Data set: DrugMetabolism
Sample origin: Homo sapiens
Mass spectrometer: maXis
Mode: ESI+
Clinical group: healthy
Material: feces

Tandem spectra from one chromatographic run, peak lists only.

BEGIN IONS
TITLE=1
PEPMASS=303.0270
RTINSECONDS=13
170.943 10
198.931 7
200.938 12
200.970 32
201.972 13
214.992 10
218.983 99
219.024 8
219.983 42
220.983 13
222.011 8
225.009 9
232.924 8
233.009 17
233.055 10
234.094 9
236.962 16
241.999 18
244.001 10
244.982 8
255.961 10
256.911 7
257.142 7
258.930 14
261.005 100
262.005 28
263.009 11
264.821 11
265.299 9
268.957 8
274.232 7
274.951 9
278.966 17
281.095 8
284.993 10
286.953 17
END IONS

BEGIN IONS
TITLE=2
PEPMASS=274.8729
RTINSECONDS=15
87.096 12
112.047 13
112.075 13
113.066 21
122.922 37
130.042 14
136.079 13
141.064 57
147.108 17
158.088 15
163.055 16
164.032 15
167.112 12
170.082 18
180.036 13
185.048 15
186.047 18
186.079 14
192.057 16
193.002 12
193.057 14
194.086 15
195.051 13
200.076 15
204.040 13
210.087 12
235.123 13
237.058 16
240.101 42
246.069 16
257.073 15
257.115 15
258.095 32
259.128 19
273.115 37
273.145 100
END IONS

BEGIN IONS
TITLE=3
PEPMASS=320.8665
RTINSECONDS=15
84.074 19
143.013 14
144.037 12
157.106 13
193.047 12
203.103 15
204.091 13
205.098 11
207.072 15
209.046 13
211.027 16
220.068 22
221.127 16
225.121 12
229.126 15
230.076 12
230.127 12
238.050 16
241.119 11
243.138 11
245.022 12
256.120 13
257.117 23
270.084 14
272.083 12
273.107 12
274.142 53
281.063 14
283.145 17
291.107 15
293.029 12
295.089 13
302.137 27
318.141 16
318.169 12
319.158 100
END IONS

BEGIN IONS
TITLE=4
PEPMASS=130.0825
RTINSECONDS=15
84.039 6
84.074 16
85.078 3
86.090 1
87.049 1
98.970 1
100.021 1
102.011 1
112.077 1
113.014 1
113.053 1
116.069 1
119.012 2
130.083 100
END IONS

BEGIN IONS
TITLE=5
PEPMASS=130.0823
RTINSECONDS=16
78.996 3
83.063 2
84.037 4
84.074 28
85.041 2
87.095 2
92.062 1
97.002 1
102.086 2
112.080 3
113.054 1
124.991 2
128.024 1
130.082 100
END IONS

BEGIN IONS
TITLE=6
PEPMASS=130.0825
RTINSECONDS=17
78.990 4
81.027 3
83.054 3
84.039 21
84.074 32
85.064 4
102.969 3
109.022 5
111.039 2
111.065 4
116.984 3
130.083 100
END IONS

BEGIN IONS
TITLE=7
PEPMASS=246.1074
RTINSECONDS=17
84.076 4
86.092 5
91.053 5
113.030 4
113.062 4
129.100 4
130.081 4
131.074 4
133.046 3
142.082 4
157.072 7
158.006 4
166.082 3
170.080 3
171.094 4
176.064 6
179.079 3
185.065 4
186.042 6
186.083 7
187.082 4
198.037 3
200.076 3
215.016 4
219.107 5
221.995 5
222.987 3
224.043 6
227.019 3
227.064 9
227.102 5
228.087 3
230.125 3
237.052 5
238.128 5
246.107 100
END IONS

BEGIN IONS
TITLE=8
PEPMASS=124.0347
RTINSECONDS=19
79.049 7
113.958 4
124.035 100
END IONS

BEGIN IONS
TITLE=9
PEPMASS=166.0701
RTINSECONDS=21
84.077 6
84.953 3
113.963 3
123.034 5
124.048 3
124.081 2
126.078 6
128.007 5
130.084 7
130.109 4
132.029 5
135.026 4
143.990 3
147.029 5
147.107 12
149.040 6
149.064 3
150.057 4
150.079 6
151.062 3
166.071 100
END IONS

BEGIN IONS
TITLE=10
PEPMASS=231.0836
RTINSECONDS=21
84.075 4
86.089 4
101.064 6
106.031 5
116.066 3
118.081 3
125.069 3
141.050 3
167.153 3
169.020 3
172.090 4
172.112 3
173.024 6
173.072 7
175.041 4
177.006 3
184.103 32
185.050 7
185.090 8
186.072 9
189.008 3
198.062 3
201.080 3
203.107 4
212.066 4
214.102 6
231.082 100
END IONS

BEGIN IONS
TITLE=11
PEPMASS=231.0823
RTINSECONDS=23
85.020 6
86.093 15
114.048 4
116.029 4
121.026 6
127.084 5
130.047 4
141.089 4
143.995 5
149.032 4
158.099 6
166.084 4
179.080 5
180.012 4
180.063 5
184.133 5
185.105 5
185.126 9
187.100 6
194.035 3
194.080 4
198.080 6
201.123 5
202.124 5
208.102 6
211.110 5
213.035 4
213.076 5
213.151 4
214.117 5
215.097 10
215.126 3
215.138 5
217.835 4
226.987 5
231.083 100
END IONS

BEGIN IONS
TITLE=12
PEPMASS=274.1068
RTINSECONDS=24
114.049 3
131.080 5
142.046 4
142.083 4
143.072 3
146.089 3
153.064 5
153.931 3
159.024 3
159.105 6
183.105 5
184.106 4
186.111 3
193.131 5
193.943 5
195.064 5
200.066 7
201.072 4
208.057 5
215.093 24
216.094 12
226.963 4
229.122 5
232.999 4
241.120 6
241.171 6
243.075 4
246.985 5
250.124 4
252.098 3
254.083 6
255.095 4
256.033 3
256.083 3
258.108 3
274.107 100
END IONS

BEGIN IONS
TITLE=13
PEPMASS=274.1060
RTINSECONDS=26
85.021 4
114.049 4
116.065 3
142.081 3
146.025 3
147.039 3
147.101 4
155.109 5
156.074 7
160.053 3
167.067 5
173.065 3
183.065 4
185.062 3
187.104 3
187.125 3
192.067 5
200.069 6
210.074 3
210.151 3
211.149 5
212.026 4
215.092 32
216.070 3
216.093 12
231.126 3
241.169 4
245.062 3
253.133 4
255.108 5
256.079 5
258.140 3
274.106 100
END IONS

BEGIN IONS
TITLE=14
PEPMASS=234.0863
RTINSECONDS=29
100.044 11
112.080 5
121.058 8
122.060 7
123.060 8
134.056 6
140.042 100
141.025 17
144.043 7
147.057 6
148.070 14
157.066 13
161.067 8
162.067 6
175.102 8
179.026 6
179.093 8
180.089 5
186.062 10
189.062 17
190.073 6
190.127 6
191.082 17
197.064 8
199.063 6
199.158 5
202.119 14
203.134 11
207.046 10
207.071 13
217.056 11
217.081 13
218.049 7
219.068 6
222.056 11
234.087 90
END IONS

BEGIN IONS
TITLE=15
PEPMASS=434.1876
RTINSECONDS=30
97.020 3
144.007 3
167.018 5
169.093 4
170.099 3
173.125 3
174.042 3
192.933 2
197.029 4
200.146 3
201.068 3
218.088 5
232.107 3
261.119 3
271.130 3
285.045 3
292.161 3
307.094 3
307.156 3
313.200 3
314.994 7
323.156 7
363.119 3
372.151 3
377.147 3
387.016 3
392.180 7
395.145 3
400.149 5
416.435 3
417.019 3
417.200 4
418.039 3
418.160 3
432.172 5
434.187 100
END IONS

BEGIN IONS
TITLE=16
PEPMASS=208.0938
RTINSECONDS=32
96.040 100
97.026 5
97.041 6
103.072 6
104.010 4
104.987 6
105.029 5
112.081 6
113.056 13
139.092 6
143.129 6
152.983 6
155.085 7
156.075 7
158.091 4
161.059 7
171.103 7
178.996 6
184.978 5
189.130 5
191.954 9
208.095 78
END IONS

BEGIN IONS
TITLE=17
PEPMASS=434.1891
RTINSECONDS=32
129.068 2
151.083 3
169.092 6
175.101 2
183.109 2
202.072 2
210.122 2
212.010 4
229.123 2
241.075 3
246.124 2
271.155 2
274.015 3
287.124 3
295.098 3
300.023 3
301.004 2
304.123 2
306.129 4
335.051 4
343.188 2
356.130 2
374.669 2
389.160 4
392.166 3
399.112 2
401.204 2
402.129 3
406.215 2
416.175 2
417.177 2
430.834 2
432.139 5
432.171 3
432.203 5
434.191 100
END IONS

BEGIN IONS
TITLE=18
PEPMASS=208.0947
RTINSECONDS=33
96.038 100
106.033 9
113.049 19
149.068 7
152.069 5
152.950 7
155.099 7
179.005 4
180.012 12
180.123 7
182.975 6
184.970 6
189.054 6
190.055 5
191.052 7
192.060 10
208.095 67
END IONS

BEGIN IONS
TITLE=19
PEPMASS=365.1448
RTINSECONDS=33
114.003 79
120.076 53
128.063 71
134.056 55
169.956 47
203.120 79
214.988 74
217.077 58
227.059 71
271.092 45
281.091 53
281.142 47
285.041 47
287.078 53
294.975 50
295.086 61
305.044 74
306.952 68
312.091 63
330.096 42
345.116 71
357.680 100
363.104 74
END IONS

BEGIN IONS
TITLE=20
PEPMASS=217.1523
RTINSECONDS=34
84.040 9
85.101 6
116.066 8
131.958 6
138.950 7
145.102 9
149.010 10
150.051 9
165.046 8
170.117 7
189.004 9
189.156 7
193.035 15
197.008 8
204.054 10
217.155 100
END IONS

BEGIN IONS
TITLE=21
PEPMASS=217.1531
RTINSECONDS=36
105.027 13
117.953 6
118.080 11
130.046 6
138.087 6
160.979 8
171.148 28
181.066 10
190.973 9
194.119 8
195.045 10
197.011 9
217.155 100
END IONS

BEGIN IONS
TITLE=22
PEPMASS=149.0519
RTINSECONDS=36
105.026 11
116.969 5
130.045 8
130.079 7
149.056 100
END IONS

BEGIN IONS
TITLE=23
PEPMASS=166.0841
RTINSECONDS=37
84.953 3
103.043 3
107.041 3
119.080 2
120.076 100
121.081 5
131.044 5
143.992 5
149.055 5
150.061 3
164.046 2
166.083 66
END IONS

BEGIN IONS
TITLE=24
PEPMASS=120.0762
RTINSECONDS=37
115.006 5
120.075 100
END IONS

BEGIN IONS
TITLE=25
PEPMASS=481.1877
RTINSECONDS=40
126.058 6
166.085 10
167.053 8
198.075 8
217.086 9
269.031 5
299.070 8
323.126 5
334.035 7
337.088 6
338.117 8
340.097 6
346.085 8
357.036 7
358.146 5
358.978 6
369.162 8
389.109 7
389.135 5
390.846 5
398.031 6
415.076 7
419.221 5
422.150 7
423.250 6
433.091 5
433.179 5
450.266 6
479.172 5
481.186 100
END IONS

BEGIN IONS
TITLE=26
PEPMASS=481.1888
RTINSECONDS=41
120.079 8
166.088 14
168.098 8
178.058 8
206.092 7
239.105 6
272.093 8
292.138 7
293.015 6
294.039 5
302.044 5
309.030 7
332.120 6
336.037 5
344.132 5
351.881 7
358.096 6
377.898 10
417.119 8
421.148 5
421.724 6
433.969 5
435.194 5
437.127 6
441.162 9
457.074 6
459.027 5
464.163 5
472.049 8
478.199 6
479.170 6
479.223 7
481.191 100
END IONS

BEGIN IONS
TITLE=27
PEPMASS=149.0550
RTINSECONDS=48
105.028 6
129.947 7
130.049 6
136.016 6
146.043 7
149.057 100
END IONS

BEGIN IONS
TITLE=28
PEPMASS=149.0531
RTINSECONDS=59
84.959 3
97.005 5
98.999 3
105.032 12
130.962 3
149.055 100
END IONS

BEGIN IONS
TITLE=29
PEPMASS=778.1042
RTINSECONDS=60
157.081 100
158.080 11
205.043 7
375.215 7
427.029 6
457.132 5
527.042 9
533.180 6
561.459 8
596.861 6
613.821 8
622.883 9
630.773 7
633.453 6
645.008 6
652.143 8
657.968 12
663.274 6
666.915 9
698.014 6
701.031 6
END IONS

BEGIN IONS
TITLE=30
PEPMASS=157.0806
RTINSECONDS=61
74.924 6
97.061 5
106.989 12
125.021 6
138.948 5
142.981 8
152.996 14
157.081 100
END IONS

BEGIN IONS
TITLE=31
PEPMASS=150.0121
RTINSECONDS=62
105.028 49
110.968 31
122.016 81
127.029 27
131.997 31
150.010 100
END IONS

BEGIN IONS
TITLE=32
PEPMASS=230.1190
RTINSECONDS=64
130.081 41
132.029 44
133.066 61
152.072 49
163.939 76
163.954 76
200.069 44
200.121 100
202.980 63
211.057 46
214.055 54
214.086 46
214.939 88
215.092 44
218.089 78
220.143 39
END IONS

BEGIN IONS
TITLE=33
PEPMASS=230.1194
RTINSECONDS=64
155.104 5
183.108 3
187.058 4
194.905 4
195.019 4
200.078 4
201.944 6
206.121 5
215.022 3
215.095 10
219.021 6
220.072 7
230.116 100
END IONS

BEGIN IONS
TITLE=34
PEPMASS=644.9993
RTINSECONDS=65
81.020 46
284.071 60
284.885 37
287.146 44
290.077 49
341.113 56
367.111 46
390.994 44
397.984 46
404.129 54
436.040 54
468.835 86
470.114 46
477.205 49
478.202 37
494.857 44
506.791 40
518.151 46
536.485 58
539.991 63
597.064 51
608.169 44
642.327 44
643.100 60
643.271 51
644.999 100
END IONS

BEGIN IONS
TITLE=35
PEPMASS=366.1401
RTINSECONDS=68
216.121 16
242.097 18
251.162 23
273.953 27
305.976 14
306.133 21
329.060 15
346.858 13
366.137 100
END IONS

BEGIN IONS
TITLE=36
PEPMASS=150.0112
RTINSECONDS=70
98.997 32
104.002 37
105.031 93
131.022 34
131.081 41
132.000 100
138.049 50
150.011 36
END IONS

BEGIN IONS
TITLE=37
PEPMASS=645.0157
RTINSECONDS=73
219.072 21
337.103 42
362.129 29
365.143 21
452.520 21
459.977 21
463.804 22
471.857 19
506.757 16
509.858 21
545.558 23
551.298 21
568.396 21
595.108 16
645.010 100
END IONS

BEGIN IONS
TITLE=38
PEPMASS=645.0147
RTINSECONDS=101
285.206 49
308.913 58
333.167 37
335.993 100
337.097 37
413.104 44
458.388 44
460.156 37
474.726 74
501.146 65
510.902 58
514.869 40
525.697 51
537.087 47
597.081 47
606.998 81
622.014 98
END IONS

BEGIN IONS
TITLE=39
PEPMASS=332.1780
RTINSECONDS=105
89.113 5
102.051 6
113.055 7
149.056 100
151.058 5
166.056 12
171.065 6
173.086 7
188.110 9
195.136 7
199.869 6
201.088 5
216.108 5
224.044 9
227.124 7
229.047 8
243.112 5
257.184 9
268.149 5
289.100 5
289.210 10
297.140 8
308.929 10
313.112 6
330.102 7
330.192 7
END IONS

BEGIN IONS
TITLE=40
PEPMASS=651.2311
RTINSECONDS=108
212.174 11
304.880 4
337.031 2
337.057 3
337.103 100
338.110 12
339.101 5
366.141 2
386.011 3
406.881 4
414.165 4
431.414 2
463.884 3
531.113 2
563.935 4
620.659 3
622.027 3
642.274 4
646.885 2
648.769 3
651.223 3
END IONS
